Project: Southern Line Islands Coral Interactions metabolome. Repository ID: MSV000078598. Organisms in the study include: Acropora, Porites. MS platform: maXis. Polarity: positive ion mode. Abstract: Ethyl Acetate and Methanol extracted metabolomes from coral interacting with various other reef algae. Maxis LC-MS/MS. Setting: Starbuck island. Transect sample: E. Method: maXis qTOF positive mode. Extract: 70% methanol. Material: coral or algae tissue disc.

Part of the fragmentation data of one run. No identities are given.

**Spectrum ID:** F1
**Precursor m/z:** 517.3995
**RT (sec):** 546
M/Z  Abund
107.9645  324
116.0540  298
119.0643  331
133.0981  305
144.0731  298
158.9667  457
177.1273  305
177.1742  371
189.1047  411
203.1138  298
209.1200  358
225.1152  318
227.8559  318
235.0898  318
280.9539  292
294.1666  331
347.2581  444
405.3405  424
429.2695  523
455.3125  292
455.4124  305
457.3950  285
457.4492  344
459.2510  298
475.3032  298
483.4915  364
515.4027  1000
517.3926  609

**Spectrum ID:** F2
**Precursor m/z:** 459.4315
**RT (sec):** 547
M/Z  Abund
121.0664  746
123.1160  782
127.0088  1000
139.0014  964
177.0525  837
179.0656  746
206.1289  746
213.1140  891
266.1422  818
269.1019  764
277.1407  909
283.3043  855
289.2039  818
291.1568  746
303.1854  818
305.9781  873
319.1481  746
329.2466  800
331.2540  709
333.1621  782
347.1694  764
372.2185  709
373.9600  928
397.2591  782
401.2806  818
402.3011  873
457.2154  928
457.2883  818

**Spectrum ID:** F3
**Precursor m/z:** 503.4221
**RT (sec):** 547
M/Z  Abund
97.1015  189
107.0462  166
117.0510  162
165.0874  174
173.0944  182
191.1796  174
261.0786  166
261.1429  170
277.1605  197
283.1100  205
290.2135  205
317.1707  178
320.8678  166
323.2216  185
339.7957  178
359.2962  174
371.2553  178
415.3951  286
421.1845  170
447.3868  185
457.3984  282
458.3950  201
483.3692  166
484.2579  235
485.3875  378
486.3957  197
501.3878  1000
501.4357  282

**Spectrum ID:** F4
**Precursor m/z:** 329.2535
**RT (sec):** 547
M/Z  Abund
91.0579  873
105.0662  255
108.1011  255
123.0807  851
135.1196  830
149.1046  851
153.0923  958
156.9855  1000
161.1272  851
171.0970  873
177.0842  575
196.1318  724
205.1157  213
232.2028  851
273.1460  766
283.0966  681
311.6652  426

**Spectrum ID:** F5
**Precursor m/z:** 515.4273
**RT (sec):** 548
M/Z  Abund
107.9687  417
164.9212  462
174.9480  494
175.0376  417
175.9604  396
178.0921  571
183.7811  451
184.8863  439
191.0668  439
191.1053  429
199.0975  396
203.0969  561
234.0809  451
247.0920  538
305.2022  462
315.1888  472
338.1980  451
360.2060  472
375.3161  396
401.3156  506
423.3399  407
455.3686  451
457.2537  484
459.1879  451
471.3976  516
505.3260  439
513.3015  494
513.3545  1000

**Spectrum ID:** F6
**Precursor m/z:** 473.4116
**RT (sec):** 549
M/Z  Abund
113.0610  384
116.0534  411
123.1203  491
161.0765  348
172.1148  1000
173.1467  366
174.1091  438
189.0089  393
193.0831  348
193.1356  375
203.1024  348
209.0796  420
211.0903  339
220.1380  357
235.1355  491
239.1474  348
251.1411  357
263.1212  339
264.0616  393
264.2330  339
282.0459  393
383.2970  411
387.3221  402
405.2643  375
408.2870  384
415.2620  348
415.3188  393
417.3756  491

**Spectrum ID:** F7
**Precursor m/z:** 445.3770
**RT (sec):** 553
M/Z  Abund
104.9683  621
107.9645  741
153.1415  621
158.9617  707
162.0987  672
163.0733  569
175.0480  724
236.1347  621
243.9390  603
250.2210  586
289.1362  638
293.1707  552
295.1985  638
298.7003  689
307.1873  741
317.2096  655
329.8824  707
335.2833  776
345.2065  586
349.2379  534
359.2131  776
387.1762  534
389.2939  638
401.2770  689
429.3645  552
443.2035  638
443.3161  1000
443.3469  828

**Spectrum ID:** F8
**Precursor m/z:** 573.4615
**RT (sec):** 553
M/Z  Abund
73.9192  559
133.0867  559
153.0504  624
175.1323  545
220.9362  584
252.1547  675
263.1310  688
275.0835  766
275.1660  624
276.1475  584
307.1385  675
309.1684  571
319.1800  753
319.2227  624
343.2236  624
355.2107  559
361.2265  584
364.2857  584
365.1541  610
408.0339  857
485.3578  714
485.4367  559
501.2759  559
559.4099  584
570.3892  662
571.3807  584
571.4192  571
571.4631  1000

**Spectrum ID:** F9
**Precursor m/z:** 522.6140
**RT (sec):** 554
M/Z  Abund
109.0239  588
109.1028  603
123.0365  706
145.0998  574
149.1313  617
151.1481  691
158.9668  662
175.1349  721
181.0793  603
195.0990  765
215.1145  1000
247.1764  588
249.0700  647
249.9220  647
255.2106  721
278.1056  706
309.1299  632
322.8530  721
334.2782  691
389.2468  662
390.2488  588
431.1356  647
445.2926  588
473.8032  735
481.2666  603
487.4604  647
506.5276  647
520.2906  926

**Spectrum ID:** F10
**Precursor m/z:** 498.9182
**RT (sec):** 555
M/Z  Abund
117.0962  262
125.0871  233
149.1361  227
151.1432  244
171.1230  244
177.0047  302
179.1481  355
197.0806  302
199.1621  267
226.9505  1000
229.9789  267
265.2208  279
317.1245  262
320.8606  256
323.1142  244
343.2199  262
350.2429  227
353.2291  244
367.2128  238
399.2409  233
438.7898  320
461.3993  227
495.8143  238
496.3175  308
496.3479  390
496.8302  262
497.2930  459
497.3741  419

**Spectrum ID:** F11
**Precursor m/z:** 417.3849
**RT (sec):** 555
M/Z  Abund
135.1173  361
137.1353  285
155.0716  306
181.1250  313
184.0727  278
188.2301  347
189.0912  306
191.1101  320
206.1405  368
236.1410  264
237.1391  278
245.1095  264
251.0983  327
263.1589  354
276.1312  292
278.8964  271
293.0654  264
295.1714  271
297.1340  327
307.1946  292
347.2641  389
349.3015  347
357.2809  396
359.2199  382
361.2647  320
370.2362  271
373.2717  292
415.3515  1000

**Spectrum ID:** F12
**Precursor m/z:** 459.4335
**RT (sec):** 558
M/Z  Abund
88.0653  529
95.0844  647
121.1040  471
125.1342  482
147.0029  388
151.1461  412
197.1175  565
206.0838  529
224.9129  494
234.0816  541
249.1211  424
253.1520  729
319.1988  541
333.2648  506
335.2224  412
349.2688  400
359.2256  471
361.1823  424
371.3139  412
385.3195  541
389.2598  471
389.3069  494
401.1693  400
401.2997  447
411.3022  424
457.2728  412
457.3116  1000
457.3997  447
